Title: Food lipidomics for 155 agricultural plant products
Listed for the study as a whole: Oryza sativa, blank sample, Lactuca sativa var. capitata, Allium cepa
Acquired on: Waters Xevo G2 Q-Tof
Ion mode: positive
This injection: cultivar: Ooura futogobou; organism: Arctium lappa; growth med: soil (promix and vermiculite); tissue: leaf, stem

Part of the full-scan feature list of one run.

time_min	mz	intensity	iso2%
1.51	538.302	1.3e3	-
1.51	498.306	1.1e3	-
1.51	546.365	1.1e3	-
1.51	1051.617	8.6e2	-
1.51	553.281	7.9e2	-
1.51	574.398	7.9e2	-
1.51	190.960	5.4e2	-
1.51	573.375	4.2e2	-
1.52	313.242	4.4e2	-
1.52	585.422	2.8e2	-
1.53	144.984	5.8e2	-
1.53	221.158	4.5e2	-
1.54	995.305	1.0e3	-
1.54	319.310	6.1e2	-
1.54	149.025	4.7e2	-
1.54	355.280	3.8e2	-
1.55	188.957	8.7e2	-
1.55	616.402	3.4e2	-
1.55	995.551	1.3e3	-
1.55	521.324	1.1e3	-
1.55	335.252	9.9e2	-
1.55	599.400	4.8e2	-
1.55	546.347	4.3e2	-
1.55	602.424	3.8e2	-
1.56	515.315	7.8e2	-
1.56	188.962	6.3e2	-
1.56	498.301	5.4e2	-
1.56	996.541	3.7e2	-
1.56	1327.420	3.6e2	-
1.57	904.537	5.2e2	-
1.57	170.132	4.6e2	-
1.57	601.427	8.4e2	-
1.57	995.296	7.2e2	-
1.57	243.210	4.5e2	-
1.57	617.424	3.7e2	-
1.57	146.980	3.5e2	-
1.57	118.087	2.9e2	-
1.58	515.321	9.8e2	-
1.58	181.124	4.8e2	-
1.58	547.373	3.5e2	-
1.59	243.214	3.7e2	-
1.60	574.386	6.2e2	-
1.60	553.280	6.1e2	-
1.60	301.219	3.2e2	-
1.60	602.419	5.7e2	-
1.60	534.353	3.8e2	-
1.60	905.541	3.3e2	-
1.61	335.259	8.7e2	-
1.61	262.226	4.7e2	-
1.61	478.293	5.6e2	-
1.61	171.150	3.6e2	-
1.61	301.210	3.1e2	-
1.61	219.170	3.1e2	-
1.61	907.465	2.9e2	-
1.62	170.128	5.1e2	-
1.63	403.233	5.2e2	-
1.63	169.134	3.3e2	-
1.63	521.332	9.7e2	-
1.63	149.927	5.4e2	-
1.63	478.285	4.3e2	-
1.64	342.297	6.4e2	-
1.64	585.429	5.1e2	-
1.64	902.492	3.1e2	-
1.65	170.131	4.6e2	-
1.65	902.521	3.9e2	-
1.66	190.959	7.7e2	-
1.66	144.980	4.0e2	-
1.66	478.276	3.5e2	-
1.67	478.303	2.8e2	-
1.67	279.160	4.2e2	-
1.67	690.510	2.9e2	-
1.67	617.432	6.4e2	-
1.67	342.302	4.7e2	-
1.68	149.936	6.7e2	-
1.68	410.271	4.7e2	-
1.68	155.974	2.9e2	-
1.69	602.409	3.6e2	-
1.69	600.422	3.5e2	-
1.69	574.391	3.2e2	-
1.69	601.435	7.2e2	-
1.69	602.439	4.8e2	-
1.69	118.088	3.2e2	-
1.70	228.230	8.9e2	-
1.70	199.175	3.1e2	-
1.70	303.310	3.7e2	-
1.70	521.344	1.4e3	-
1.70	619.428	1.1e3	-
1.70	600.436	4.1e2	-
1.71	478.293	8.4e2	-
1.71	585.437	4.4e2	-
1.71	952.533	3.7e2	-
1.71	985.041	6.2e2	-
1.71	620.417	2.8e2	-
1.72	538.350	3.8e2	-
1.72	530.379	3.7e2	-
1.72	300.290	7.0e2	-
1.73	408.273	4.0e2	-
1.73	197.004	3.2e2	-
1.73	144.985	3.1e2	-
1.73	617.399	2.9e2	-
1.73	170.130	5.2e2	-
1.73	408.263	4.8e2	-
1.73	538.361	3.7e2	-
1.73	199.169	3.4e2	-
1.74	521.337	8.5e2	-
1.74	633.422	4.2e2	-
1.74	602.426	5.8e2	-
1.74	326.377	4.6e2	-
1.75	600.420	5.5e2	-
1.75	118.084	3.8e2	-
1.75	367.267	5.1e2	-
1.75	522.345	5.1e2	-
1.75	478.282	3.7e2	-
1.76	147.932	9.5e2	-
1.76	616.408	5.9e2	-
1.76	188.953	5.5e2	-
1.77	326.383	4.6e2	-
1.77	585.435	7.5e2	-
1.77	161.131	3.5e2	-
1.77	190.960	8.2e2	-
1.77	742.472	7.6e2	-
1.77	367.262	5.7e2	-
1.77	620.427	4.4e2	-
1.77	840.543	4.2e2	-
1.77	615.407	3.7e2	-
1.77	356.296	3.0e2	-
1.78	174.128	5.7e2	-
1.78	617.413	5.1e2	-
1.78	602.419	4.7e2	-
1.78	838.521	4.2e2	-
1.78	305.251	3.4e2	-
1.78	489.306	3.3e2	-
1.78	848.509	2.9e2	-
1.78	199.170	7.0e2	-
1.78	337.276	4.1e2	-
1.78	854.536	3.4e2	-
1.79	532.350	7.3e2	-
1.79	229.121	3.4e2	-
1.79	856.521	3.4e2	-
1.80	355.282	9.5e2	-
1.80	574.366	9.4e2	-
1.80	603.394	6.6e2	-
1.80	600.410	4.8e2	-
1.80	604.422	3.5e2	-
1.80	560.344	2.8e2	-
1.81	118.087	5.0e2	-
1.81	603.430	4.6e2	-
1.81	620.395	3.8e2	-
1.82	840.554	5.2e2	-
1.82	748.434	6.0e2	-
1.82	305.246	3.6e2	-
1.83	999.801	7.3e2	-
1.83	672.411	5.2e2	-
1.83	612.218	3.4e2	-
1.84	616.422	3.9e2	-
1.85	188.958	9.5e2	-
1.85	1000.071	4.1e2	-
1.86	985.551	9.7e2	-
1.86	999.066	9.2e2	-
1.86	619.429	7.9e2	-
1.87	998.797	5.3e2	-
1.87	985.060	5.0e2	-
1.87	614.238	3.9e2	-
1.87	543.370	3.7e2	-
1.87	758.468	8.9e2	-
1.87	171.146	4.9e2	-
1.87	149.025	4.2e2	-
1.87	561.385	4.1e2	-
1.88	985.303	7.2e2	-
1.88	330.304	6.4e2	-
1.88	747.420	6.3e2	-
1.88	355.286	5.6e2	-
1.88	534.370	5.5e2	-
1.88	745.417	1.3e3	-
1.88	746.411	8.0e2	-
1.88	561.377	3.9e2	-
1.88	144.984	3.0e2	-
1.88	782.496	5.1e2	-
1.88	139.043	3.0e2	-
1.89	616.415	5.7e2	-
1.89	199.176	5.3e2	-
1.89	407.284	5.0e2	-
1.89	617.408	4.8e2	-
1.89	497.342	1.4e3	-
1.89	149.932	9.7e2	-
1.89	190.959	6.9e2	-
1.89	602.447	4.1e2	-
1.89	633.407	4.0e2	-
1.89	1326.723	3.6e2	-
1.89	472.359	3.5e2	-
1.90	344.312	8.0e2	-
1.90	602.413	6.9e2	-
1.90	170.131	5.9e2	-
1.90	781.484	3.8e2	-
1.90	742.465	1.2e3	-
1.90	615.408	5.2e2	-
1.90	743.453	3.3e2	-
1.91	1327.426	6.3e2	-
1.91	498.343	4.2e2	-
1.91	129.104	3.2e2	-
1.91	714.495	6.1e2	-
1.91	522.360	5.8e2	-
1.91	600.411	4.1e2	-
1.92	188.957	6.8e2	-
1.92	774.494	4.0e2	-
1.92	584.426	3.5e2	-
1.92	522.348	3.3e2	-
1.92	199.166	5.4e2	-
1.93	454.288	9.5e2	-
1.93	497.331	8.7e2	-
1.93	1000.574	6.8e2	-
1.93	428.330	6.8e2	-
1.93	149.024	5.1e2	-
1.93	118.087	4.0e2	-
1.95	391.283	2.9e2	-
1.96	297.209	1.3e3	-
1.96	274.158	1.0e3	-
1.96	1323.752	8.4e2	-
1.96	1327.065	5.6e2	-
1.96	993.327	4.9e2	-
1.96	1327.734	4.5e2	-
1.98	227.128	1.2e3	-
1.98	676.451	9.7e2	-
1.98	262.220	6.1e2	-
1.98	391.226	4.9e2	-
1.98	690.512	3.8e2	-
1.98	298.205	3.2e2	-
1.98	743.472	3.1e2	-
1.98	712.492	2.8e2	-
1.99	335.257	1.2e3	-
1.99	995.061	1.1e3	-
1.99	188.960	9.2e2	-
1.99	275.260	4.6e2	-
1.99	459.164	4.2e2	-
2.00	243.209	1.2e3	-
2.00	144.980	5.0e2	-
2.01	346.331	5.1e2	-
2.01	376.282	4.7e2	-
2.01	253.177	4.4e2	-
2.01	197.004	4.3e2	-
2.01	840.536	4.0e2	-
2.01	634.410	3.0e2	-
2.01	747.429	4.2e2	-
2.01	600.431	3.4e2	-
2.02	786.496	1.4e3	-
2.02	183.103	8.4e2	-
2.02	692.444	4.5e2	-
2.03	584.417	5.7e2	-
2.03	714.520	3.2e2	-
2.06	691.399	1.1e3	-
2.06	617.431	4.3e2	-
2.06	616.403	3.8e2	-
2.06	688.470	3.5e2	-
2.06	692.413	7.1e2	-
2.06	612.221	5.3e2	-
2.06	204.182	4.5e2	-
2.06	893.481	1.3e3	-
2.06	583.409	8.7e2	-
2.06	585.423	6.1e2	-
2.06	149.934	5.5e2	-
2.06	439.342	3.7e2	-
2.06	610.204	3.7e2	-
2.07	305.243	6.9e2	-
2.07	671.266	5.5e2	-
2.07	612.210	4.4e2	-
2.07	161.133	3.6e2	-
2.07	698.458	3.4e2	-
2.07	129.101	3.2e2	-
2.07	522.358	5.0e2	-
2.07	933.470	3.4e2	-
2.08	812.512	5.4e2	-
2.08	788.521	5.0e2	-
2.08	599.413	3.5e2	-
2.08	285.223	1.1e3	-
2.08	190.959	5.7e2	-
2.08	675.436	4.8e2	-
2.08	439.348	4.3e2	-
2.08	181.123	2.8e2	-
2.09	147.115	6.2e2	-
2.09	690.516	5.3e2	-
2.09	319.303	4.5e2	-
2.09	672.258	4.2e2	-
2.09	676.441	3.8e2	-
2.09	842.569	3.2e2	-
2.09	743.476	2.8e2	-
2.09	286.230	3.7e2	-
2.09	175.148	3.7e2	-
2.09	675.447	3.6e2	-
2.09	839.527	3.4e2	-
2.10	788.508	9.2e2	-
2.10	147.931	7.1e2	-
2.10	199.170	3.1e2	-
2.10	789.524	6.7e2	-
2.10	799.499	6.4e2	-
2.10	790.543	5.3e2	-
2.10	633.407	5.1e2	-
2.10	786.480	4.7e2	-
2.10	228.195	3.9e2	-
2.10	585.429	3.6e2	-
2.10	300.288	3.2e2	-
2.10	324.290	3.0e2	-
2.10	742.493	4.2e2	-
2.10	793.471	4.0e2	-
2.11	770.458	7.4e2	-
2.11	242.251	4.0e2	-
2.11	743.486	3.8e2	-
2.11	826.520	4.6e2	-
2.11	615.407	3.0e2	-
2.12	742.465	6.5e2	-
2.12	170.129	6.5e2	-
2.12	300.293	5.6e2	-
2.12	546.394	3.8e2	-
2.12	171.152	2.9e2	-
2.13	857.547	7.5e2	-
2.13	780.430	6.9e2	-
2.13	828.504	4.6e2	-
2.13	905.480	4.0e2	-
2.13	901.519	3.5e2	-
2.13	149.939	3.1e2	-
2.14	771.500	1.2e3	-
2.14	787.483	9.5e2	-
2.14	147.936	5.8e2	-
2.14	772.520	5.6e2	-
2.14	621.445	4.1e2	-
2.14	861.484	3.8e2	-
2.14	820.526	3.0e2	-
2.15	609.449	1.4e3	-
2.15	625.442	1.1e3	-
2.15	845.500	8.1e2	-
2.15	829.502	8.0e2	-
2.15	824.551	7.5e2	-
2.15	822.549	7.2e2	-
2.15	843.498	5.3e2	-
2.15	714.502	5.3e2	-
2.15	844.511	4.5e2	-
2.15	846.490	4.2e2	-
2.15	740.457	2.8e2	-
2.15	512.332	1.1e3	-
2.15	856.524	9.5e2	-
2.15	822.526	9.2e2	-
2.15	841.524	6.9e2	-
2.15	1061.668	5.8e2	-
2.15	824.538	5.7e2	-
2.15	742.472	4.7e2	-
2.15	375.268	3.9e2	-
2.15	634.427	3.4e2	-
2.16	1060.698	5.6e2	-
2.17	615.399	6.2e2	-
2.17	624.442	4.4e2	-
2.17	861.458	2.9e2	-
2.18	184.074	1.1e3	-
2.18	588.369	8.3e2	-
2.18	843.484	6.3e2	-
2.18	285.220	4.5e2	-
2.18	730.468	3.9e2	-
2.18	844.476	3.8e2	-
2.20	712.469	1.1e3	-
2.20	717.418	4.0e2	-
2.20	635.414	3.5e2	-
2.21	747.427	3.7e2	-
2.23	300.292	6.3e2	-
2.23	617.422	4.8e2	-
2.23	207.172	3.9e2	-
2.23	763.444	3.8e2	-
2.25	704.480	8.0e2	-
2.25	758.489	7.7e2	-
2.25	584.416	7.5e2	-
2.25	281.248	6.9e2	-
2.25	386.325	3.5e2	-
2.28	633.412	7.9e2	-
2.28	393.243	7.7e2	-
2.28	393.226	4.8e2	-
2.28	763.477	4.2e2	-
2.28	715.510	2.9e2	-
2.30	602.437	1.1e3	-
2.30	259.194	9.1e2	-
2.30	814.523	8.8e2	-
2.30	838.545	4.5e2	-
2.30	723.472	3.3e2	-
2.30	181.125	3.1e2	-
2.32	593.270	7.6e2	-
2.32	629.448	6.7e2	-
2.32	352.318	5.9e2	-
2.32	190.958	5.2e2	-
2.32	129.105	3.6e2	-
2.33	747.408	1.0e3	-
2.33	842.559	4.9e2	-
2.33	822.539	3.5e2	-
2.34	768.504	5.9e2	-
2.34	335.240	5.3e2	-
2.34	650.448	3.3e2	-
2.34	690.500	3.3e2	-
2.34	171.149	2.9e2	-
2.34	633.422	2.8e2	-
2.35	702.467	1.3e3	-
2.35	407.352	7.8e2	-
2.35	149.023	3.2e2	-
2.36	986.608	8.0e2	-
2.36	678.441	5.3e2	-
2.37	147.932	9.4e2	-
